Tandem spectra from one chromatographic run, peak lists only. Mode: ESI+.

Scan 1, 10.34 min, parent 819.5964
peak_list <- data.frame(mz = c(819.596, 816.599, 817.621, 700.494, 699.498, 283.264, 815.595, 677.505, 309.281, 284.269, 277.218, 678.525, 701.499, 485.359, 87.045, 757.460),
  intensity = c(100, 6, 2, 2, 2, 1, 1, 1, 1, 1, 1, 1, 1, 1, 1, 1))

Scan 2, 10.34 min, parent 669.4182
peak_list <- data.frame(mz = c(669.418, 667.495, 414.301, 233.189, 629.378, 357.277, 339.248, 667.418, 175.150, 612.451, 189.165, 485.351, 337.256),
  intensity = c(100, 19, 2, 1, 1, 1, 1, 1, 1, 1, 1, 1, 1))

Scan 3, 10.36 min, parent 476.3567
peak_list <- data.frame(mz = c(476.356, 474.340, 473.331, 208.044, 209.046),
  intensity = c(100, 11, 4, 4, 1))

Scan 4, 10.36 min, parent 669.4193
peak_list <- data.frame(mz = c(669.419, 667.492, 612.463, 613.459, 311.278, 667.401, 666.622, 414.299, 339.266, 667.776),
  intensity = c(100, 14, 2, 1, 1, 1, 1, 1, 1, 1))

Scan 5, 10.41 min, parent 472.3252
peak_list <- data.frame(mz = c(472.324, 208.044, 209.051, 210.053, 264.105, 388.238, 159.117),
  intensity = c(100, 34, 8, 2, 2, 1, 1))

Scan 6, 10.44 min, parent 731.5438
peak_list <- data.frame(mz = c(731.544, 728.550, 699.494, 729.576, 309.278, 419.255, 80.949, 277.217, 700.496, 283.268, 727.545, 728.992, 728.735, 665.539, 284.269, 729.421),
  intensity = c(100, 6, 3, 2, 2, 1, 1, 1, 1, 1, 1, 1, 1, 1, 1, 1))

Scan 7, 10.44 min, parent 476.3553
peak_list <- data.frame(mz = c(476.356, 474.340, 473.329, 209.049, 208.044, 187.148, 83.050, 105.069, 367.327),
  intensity = c(100, 26, 16, 4, 3, 1, 1, 1, 1))

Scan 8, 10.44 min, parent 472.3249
peak_list <- data.frame(mz = c(472.325, 208.044, 209.049, 210.046, 470.469, 181.034, 416.271),
  intensity = c(100, 27, 7, 2, 2, 2, 2))

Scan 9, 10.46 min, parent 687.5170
peak_list <- data.frame(mz = c(687.517, 684.526, 685.414),
  intensity = c(100, 1, 1))

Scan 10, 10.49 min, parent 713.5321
peak_list <- data.frame(mz = c(713.533, 713.447),
  intensity = c(100, 9))

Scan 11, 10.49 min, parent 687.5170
peak_list <- data.frame(mz = c(687.518, 684.525, 685.551, 309.278, 449.286, 685.382, 685.451, 233.194),
  intensity = c(100, 6, 2, 2, 1, 1, 1, 1))

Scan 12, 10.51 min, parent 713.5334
peak_list <- data.frame(mz = c(713.534, 713.449),
  intensity = c(100, 7))

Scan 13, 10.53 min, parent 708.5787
peak_list <- data.frame(mz = c(309.279, 310.283, 673.481, 233.192, 661.480, 165.092, 277.216, 311.286, 708.581, 705.522, 706.468),
  intensity = c(100, 19, 5, 4, 3, 3, 3, 3, 3, 2, 2))

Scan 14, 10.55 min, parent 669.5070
peak_list <- data.frame(mz = c(669.507, 669.421),
  intensity = c(100, 17))

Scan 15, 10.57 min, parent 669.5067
peak_list <- data.frame(mz = c(669.507, 557.379),
  intensity = c(100, 1))

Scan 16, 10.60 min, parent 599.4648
peak_list <- data.frame(mz = c(599.465, 487.339, 597.346, 597.515, 488.346, 89.061),
  intensity = c(100, 1, 1, 1, 1, 1))

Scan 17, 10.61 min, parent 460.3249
peak_list <- data.frame(mz = c(460.324, 194.027, 195.034, 458.447, 457.464, 457.301, 458.396),
  intensity = c(100, 10, 6, 1, 1, 1, 1))

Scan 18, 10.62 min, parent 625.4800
peak_list <- data.frame(mz = c(625.480, 622.029, 623.033, 540.006, 477.990, 393.971, 475.993, 413.979, 455.988, 558.020, 541.009, 513.362, 331.955),
  intensity = c(100, 38, 10, 5, 3, 2, 1, 1, 1, 1, 1, 1, 1))

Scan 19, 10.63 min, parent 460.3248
peak_list <- data.frame(mz = c(460.325, 194.028, 195.034, 196.035),
  intensity = c(100, 12, 6, 1))

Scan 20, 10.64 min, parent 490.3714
peak_list <- data.frame(mz = c(490.372, 487.370, 488.326, 187.037),
  intensity = c(100, 1, 1, 1))

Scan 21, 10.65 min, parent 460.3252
peak_list <- data.frame(mz = c(460.325, 194.028, 195.035, 196.036),
  intensity = c(100, 16, 8, 1))

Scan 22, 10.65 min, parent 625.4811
peak_list <- data.frame(mz = c(625.481, 622.029, 623.031, 540.009, 477.989, 393.972, 413.980, 475.993, 558.016, 455.985, 513.353),
  intensity = c(100, 31, 9, 4, 2, 1, 1, 1, 1, 1, 1))

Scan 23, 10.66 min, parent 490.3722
peak_list <- data.frame(mz = c(490.372, 488.364, 487.354),
  intensity = c(100, 1, 1))

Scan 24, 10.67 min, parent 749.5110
peak_list <- data.frame(mz = c(747.573, 749.510, 233.190, 746.603, 465.376, 397.309, 670.429, 639.496, 746.539),
  intensity = c(100, 77, 3, 3, 3, 3, 2, 2, 2))

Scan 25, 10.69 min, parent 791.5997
peak_list <- data.frame(mz = c(791.601, 187.037, 788.606, 188.039, 789.603, 713.447, 787.608, 639.502, 734.542, 537.340, 640.500, 789.528, 624.556, 733.542, 731.565, 641.502, 205.051, 148.006),
  intensity = c(100, 19, 11, 4, 3, 2, 2, 2, 1, 1, 1, 1, 1, 1, 1, 1, 1, 1))

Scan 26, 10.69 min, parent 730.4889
peak_list <- data.frame(mz = c(730.492, 728.512, 669.419, 449.229, 277.218, 713.441, 727.557, 714.431, 626.387, 581.365, 625.389, 451.242, 728.633),
  intensity = c(100, 29, 9, 5, 4, 4, 4, 3, 3, 3, 3, 2, 2))

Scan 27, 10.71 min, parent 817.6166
peak_list <- data.frame(mz = c(817.616, 814.570, 537.342, 815.602, 815.564, 639.497, 640.495, 757.469, 535.273),
  intensity = c(100, 1, 1, 1, 1, 1, 1, 1, 1))

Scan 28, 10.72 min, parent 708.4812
peak_list <- data.frame(mz = c(708.479, 639.496, 640.499, 641.503, 705.556, 706.497, 704.552, 669.424, 581.370, 706.605, 277.221, 706.716, 89.061, 165.091, 337.275, 705.480),
  intensity = c(100, 85, 38, 9, 7, 6, 4, 3, 3, 3, 2, 2, 2, 2, 2, 2))

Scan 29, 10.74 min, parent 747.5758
peak_list <- data.frame(mz = c(747.575, 701.512, 745.605, 493.312, 676.503, 744.004, 463.348, 277.219, 669.426, 613.474, 702.520),
  intensity = c(100, 3, 2, 2, 1, 1, 1, 1, 1, 1, 1))

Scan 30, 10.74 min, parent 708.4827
peak_list <- data.frame(mz = c(639.497, 708.477, 640.499, 705.550, 641.499, 359.256, 233.189, 706.486, 625.393, 337.278, 133.085, 675.490, 90.978, 277.214, 704.552, 706.156, 706.543, 165.092),
  intensity = c(100, 69, 31, 11, 7, 7, 6, 6, 5, 4, 3, 3, 3, 3, 2, 2, 2, 2))

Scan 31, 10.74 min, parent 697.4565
peak_list <- data.frame(mz = c(639.500, 640.500, 80.948, 694.549, 695.553, 695.723, 474.332, 641.499, 416.313, 355.070, 695.479),
  intensity = c(100, 40, 22, 13, 9, 9, 6, 6, 5, 5, 5))

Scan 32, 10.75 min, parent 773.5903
peak_list <- data.frame(mz = c(773.589, 715.562, 493.315, 639.497, 640.497, 494.317, 335.220, 771.580),
  intensity = c(100, 2, 2, 2, 1, 1, 1, 1))

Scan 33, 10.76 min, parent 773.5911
peak_list <- data.frame(mz = c(773.590, 715.565, 493.317, 639.493, 716.568, 335.218, 702.518, 771.577, 494.319),
  intensity = c(100, 3, 3, 2, 1, 1, 1, 1, 1))

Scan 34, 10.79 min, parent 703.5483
peak_list <- data.frame(mz = c(703.547, 701.509, 449.289, 419.254, 355.068, 639.491, 337.238, 417.237, 640.499, 450.292, 299.063, 225.046, 420.251, 285.011, 371.102, 359.028),
  intensity = c(100, 16, 5, 3, 2, 2, 1, 1, 1, 1, 1, 1, 1, 1, 1, 1))

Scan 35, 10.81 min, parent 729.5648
peak_list <- data.frame(mz = c(729.564, 449.290, 675.498, 685.438, 450.293, 686.437, 727.549),
  intensity = c(100, 5, 2, 1, 1, 1, 1))

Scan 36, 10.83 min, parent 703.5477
peak_list <- data.frame(mz = c(703.547, 701.509, 419.257, 337.238, 449.291, 420.254, 355.073, 285.010, 223.068, 341.019, 338.239, 369.351, 429.095, 233.183, 225.043, 140.071, 700.489, 450.297),
  intensity = c(100, 55, 14, 5, 4, 4, 3, 2, 2, 2, 2, 2, 2, 2, 2, 2, 1, 1))

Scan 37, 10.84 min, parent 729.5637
peak_list <- data.frame(mz = c(729.564, 685.436, 686.440, 687.441, 449.292, 675.495, 450.289, 727.548),
  intensity = c(100, 30, 18, 5, 4, 1, 1, 1))

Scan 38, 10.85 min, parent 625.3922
peak_list <- data.frame(mz = c(622.029, 625.392, 623.032, 540.007, 558.020, 393.970, 477.992, 475.993, 455.991, 541.007),
  intensity = c(100, 81, 21, 11, 4, 3, 3, 3, 3, 2))

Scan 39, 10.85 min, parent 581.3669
peak_list <- data.frame(mz = c(581.366, 303.228, 304.261, 579.346, 127.040, 299.198, 323.267, 121.104, 280.210),
  intensity = c(100, 1, 1, 1, 1, 1, 1, 1, 1))

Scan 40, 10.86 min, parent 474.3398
peak_list <- data.frame(mz = c(474.341, 208.043, 209.049, 210.038, 472.334),
  intensity = c(100, 14, 6, 1, 1))

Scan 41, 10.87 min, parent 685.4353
peak_list <- data.frame(mz = c(685.436, 405.260),
  intensity = c(100, 1))

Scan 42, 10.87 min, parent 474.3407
peak_list <- data.frame(mz = c(474.340, 208.044, 209.049, 471.328, 210.038, 472.324, 210.058),
  intensity = c(100, 10, 5, 1, 1, 1, 1))

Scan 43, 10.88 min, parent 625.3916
peak_list <- data.frame(mz = c(622.028, 625.392, 623.031, 540.006, 477.989, 558.016, 393.968, 475.991, 455.986),
  intensity = c(100, 96, 28, 12, 4, 3, 3, 2, 2))

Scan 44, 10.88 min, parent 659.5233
peak_list <- data.frame(mz = c(659.523, 495.265, 551.330, 607.391, 405.260, 439.203, 496.267, 552.332, 383.145, 357.277, 608.398, 440.207, 406.271, 133.087, 161.133, 147.116, 657.514, 551.248),
  intensity = c(100, 31, 22, 15, 10, 10, 8, 5, 4, 4, 4, 2, 2, 2, 1, 1, 1, 1))

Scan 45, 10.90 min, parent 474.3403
peak_list <- data.frame(mz = c(474.340, 208.043, 209.050, 210.049),
  intensity = c(100, 13, 6, 1))

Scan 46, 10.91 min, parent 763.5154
peak_list <- data.frame(mz = c(101.072, 761.588, 701.510, 760.577, 702.516, 759.570, 760.475, 703.512, 761.472, 102.075, 419.255, 679.528),
  intensity = c(100, 58, 49, 39, 15, 10, 9, 9, 8, 5, 5, 5))

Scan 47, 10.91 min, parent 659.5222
peak_list <- data.frame(mz = c(659.524, 495.268, 551.329, 607.387, 439.205, 405.261, 496.270, 357.280, 552.339, 440.210, 657.569, 657.503, 193.120, 339.269),
  intensity = c(100, 41, 23, 19, 14, 12, 12, 10, 4, 4, 4, 4, 3, 3))

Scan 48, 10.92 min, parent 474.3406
peak_list <- data.frame(mz = c(474.341, 208.043, 209.050, 210.050),
  intensity = c(100, 14, 7, 1))

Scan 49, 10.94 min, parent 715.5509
peak_list <- data.frame(mz = c(715.548, 713.445),
  intensity = c(100, 78))

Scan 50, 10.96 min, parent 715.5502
peak_list <- data.frame(mz = c(713.446, 715.547),
  intensity = c(100, 43))

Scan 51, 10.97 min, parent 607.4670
peak_list <- data.frame(mz = c(325.211, 607.470, 327.230, 328.229, 326.219, 226.217, 268.299, 605.422),
  intensity = c(100, 73, 67, 23, 20, 7, 5, 5))

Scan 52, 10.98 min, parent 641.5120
peak_list <- data.frame(mz = c(641.513, 361.237, 362.241, 607.468, 325.210, 327.232, 357.277, 363.239, 639.523, 608.475, 529.382, 639.377),
  intensity = c(100, 9, 3, 2, 2, 1, 1, 1, 1, 1, 1, 1))

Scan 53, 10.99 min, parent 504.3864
peak_list <- data.frame(mz = c(504.387, 502.336, 227.180, 92.018, 448.497),
  intensity = c(100, 1, 1, 1, 1))

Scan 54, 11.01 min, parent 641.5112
peak_list <- data.frame(mz = c(641.511, 361.236, 362.240, 607.463, 325.215, 327.226, 639.502, 326.210, 581.364),
  intensity = c(100, 14, 3, 2, 1, 1, 1, 1, 1))

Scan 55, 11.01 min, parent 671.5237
peak_list <- data.frame(mz = c(669.418, 671.522, 669.570),
  intensity = c(100, 80, 3))

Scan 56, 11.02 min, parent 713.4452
peak_list <- data.frame(mz = c(713.443, 710.473, 642.514),
  intensity = c(100, 2, 2))

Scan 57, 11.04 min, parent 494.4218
peak_list <- data.frame(mz = c(494.424, 367.316, 491.372, 171.063, 155.066, 368.314, 491.306, 199.127, 492.379, 466.410, 369.309),
  intensity = c(100, 26, 11, 9, 8, 7, 7, 6, 6, 6, 3))

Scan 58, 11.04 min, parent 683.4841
peak_list <- data.frame(mz = c(615.496, 616.499, 681.562, 617.497, 90.977, 680.525),
  intensity = c(100, 38, 18, 9, 6, 6))

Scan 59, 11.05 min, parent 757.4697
peak_list <- data.frame(mz = c(757.471, 641.514, 701.504, 642.513, 754.247, 702.513, 615.496, 755.550, 755.636),
  intensity = c(100, 8, 5, 4, 3, 3, 3, 2, 2))

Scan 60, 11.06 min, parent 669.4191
peak_list <- data.frame(mz = c(669.419, 610.515, 666.472, 667.561, 311.296, 666.556, 264.270),
  intensity = c(100, 1, 1, 1, 1, 1, 1))

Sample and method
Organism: Homo sapiens
Mass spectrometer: maXis
Preparation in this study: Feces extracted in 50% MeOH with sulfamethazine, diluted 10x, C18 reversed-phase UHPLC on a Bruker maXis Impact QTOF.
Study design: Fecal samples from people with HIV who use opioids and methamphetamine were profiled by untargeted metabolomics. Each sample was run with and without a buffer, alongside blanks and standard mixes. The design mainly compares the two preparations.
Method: C18 RP-UHPLC, Bruker maXis Impact
Treatment: with buffer
Extract: 50% methanol
Clinical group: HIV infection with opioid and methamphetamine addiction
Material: feces
Title: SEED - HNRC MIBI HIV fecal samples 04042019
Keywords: CMI, SEED, HIV, fecal, Human
Repository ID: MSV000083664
